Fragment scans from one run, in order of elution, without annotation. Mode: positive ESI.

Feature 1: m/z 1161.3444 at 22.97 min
strong (>30%): 355.098 429.216 1113.149 1127.307
medium (5-30%): 357.160 371.050 430.172 445.300 504.986 1025.698

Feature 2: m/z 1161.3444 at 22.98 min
strong (>30%): 429.176 430.269 504.180 578.203 1112.440
medium (5-30%): 355.100 355.949 1076.824 1111.553 1126.418

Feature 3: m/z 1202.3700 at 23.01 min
strong (>30%): 836.837 1118.133 1123.846 1141.769 1142.610 1170.711 1184.889 1187.071
medium (5-30%): 852.629 1051.965

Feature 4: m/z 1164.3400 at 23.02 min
strong (>30%): 356.662 819.584 1115.348
medium (5-30%): 355.036 521.390 563.427 612.839 1031.963 1075.950 1106.753

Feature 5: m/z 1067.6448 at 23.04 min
strong (>30%): 843.396 899.458 955.520
medium (5-30%): 787.335 1011.586
weak (<5%): 398.735

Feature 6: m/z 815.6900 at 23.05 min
strong (>30%): 184.037
medium (5-30%): 185.014 186.050 797.678
weak (<5%): 796.643

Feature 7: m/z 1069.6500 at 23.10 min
strong (>30%): 844.399 845.402 900.461 901.465 957.526
medium (5-30%): 788.335 789.338 843.401 956.526 1013.591

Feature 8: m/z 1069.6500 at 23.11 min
strong (>30%): 1013.682
medium (5-30%): 957.616 1012.949
weak (<5%): 956.703

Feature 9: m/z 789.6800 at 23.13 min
strong (>30%): 184.017
medium (5-30%): 185.056 186.094 733.303 771.695

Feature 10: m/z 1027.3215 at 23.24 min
strong (>30%): 237.080
medium (5-30%): 223.064 238.080 239.076 311.098
weak (<5%): 163.061 207.069 312.100

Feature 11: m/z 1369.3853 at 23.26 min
strong (>30%): 355.058 1334.399 1335.382
medium (5-30%): 356.072 429.108 430.136 431.184 503.033 504.075 577.070

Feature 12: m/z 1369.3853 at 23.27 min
strong (>30%): 355.158 429.149 430.092 503.090 1333.903 1334.572
medium (5-30%): 281.108 341.117 504.098 1333.292

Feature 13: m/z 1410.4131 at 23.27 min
strong (>30%): 836.744 1022.762 1077.912 1189.104 1207.852 1375.366
medium (5-30%): 1358.314

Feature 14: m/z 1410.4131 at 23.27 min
strong (>30%): 741.699 749.525 759.693 1026.197 1188.346 1218.315 1315.922 1325.976 1334.039 1350.321

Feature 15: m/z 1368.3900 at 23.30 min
strong (>30%): 355.179 429.097 1333.241
medium (5-30%): 281.099 325.026 341.073 503.046 1095.376 1316.645 1331.990

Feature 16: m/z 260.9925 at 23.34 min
strong (>30%): 163.049 260.995
medium (5-30%): 151.099 179.065 181.068 231.081
weak (<5%): 164.120 183.156

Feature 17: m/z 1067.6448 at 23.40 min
strong (>30%): 955.520
medium (5-30%): 899.457 1011.584
weak (<5%): 843.400

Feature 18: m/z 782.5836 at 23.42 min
strong (>30%): 602.700 620.652 723.402 764.602 765.629
medium (5-30%): 392.268 420.415 708.492 724.633 747.663

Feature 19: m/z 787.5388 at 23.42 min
strong (>30%): 787.538
medium (5-30%): 184.074 535.257 731.271
weak (<5%): 125.000 282.975 455.290 675.208

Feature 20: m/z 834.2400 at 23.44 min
strong (>30%): 149.045 221.085 281.052 299.062 341.018 355.070 356.071 357.068
medium (5-30%): 225.043 285.010

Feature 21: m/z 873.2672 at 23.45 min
strong (>30%): 787.569 788.602
medium (5-30%): 518.396 700.594 785.915 812.827 840.424 855.758
weak (<5%): 815.674 838.656

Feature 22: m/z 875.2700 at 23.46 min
strong (>30%): 265.022 295.218 713.723 789.661 790.740 845.879 848.559 857.883
medium (5-30%): 788.800 817.591

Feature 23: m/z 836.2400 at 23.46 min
strong (>30%): 149.045 221.085 223.081 281.051 283.049 355.071 356.071 357.068 358.069
medium (5-30%): 282.053

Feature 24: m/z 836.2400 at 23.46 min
strong (>30%): 355.091 356.107 357.077 358.085 359.069
medium (5-30%): 281.081 282.042 283.070 505.154 776.663

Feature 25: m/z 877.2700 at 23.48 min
strong (>30%): 507.278 511.190 573.581 747.551 789.065 815.022 817.641 840.541 859.516 860.778

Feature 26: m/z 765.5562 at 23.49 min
strong (>30%): 260.943 513.237
weak (<5%): 640.613 641.591 747.540

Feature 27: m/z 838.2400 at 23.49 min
strong (>30%): 146.982 357.068 654.617 778.609
medium (5-30%): 149.045 223.081 283.049 358.069 359.065 655.622

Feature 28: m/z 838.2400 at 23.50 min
strong (>30%): 357.036 778.629 779.658
medium (5-30%): 283.147 355.127 356.075 358.051 359.048 360.068 791.649

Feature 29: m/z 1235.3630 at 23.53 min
strong (>30%): 356.170 1186.345 1187.380 1201.110
medium (5-30%): 429.075 503.200 1171.446 1176.999 1182.297 1199.949

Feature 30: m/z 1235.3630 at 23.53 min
strong (>30%): 429.140 504.111 1185.969 1186.610 1198.811 1200.102
medium (5-30%): 355.146 430.149 503.226 1184.707

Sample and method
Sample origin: Homo sapiens
Instrument: LTQ Velos ETD
Method: LC-MS/MS lipidomics, positive mode
Material: cerebrospinal fluid
Clinical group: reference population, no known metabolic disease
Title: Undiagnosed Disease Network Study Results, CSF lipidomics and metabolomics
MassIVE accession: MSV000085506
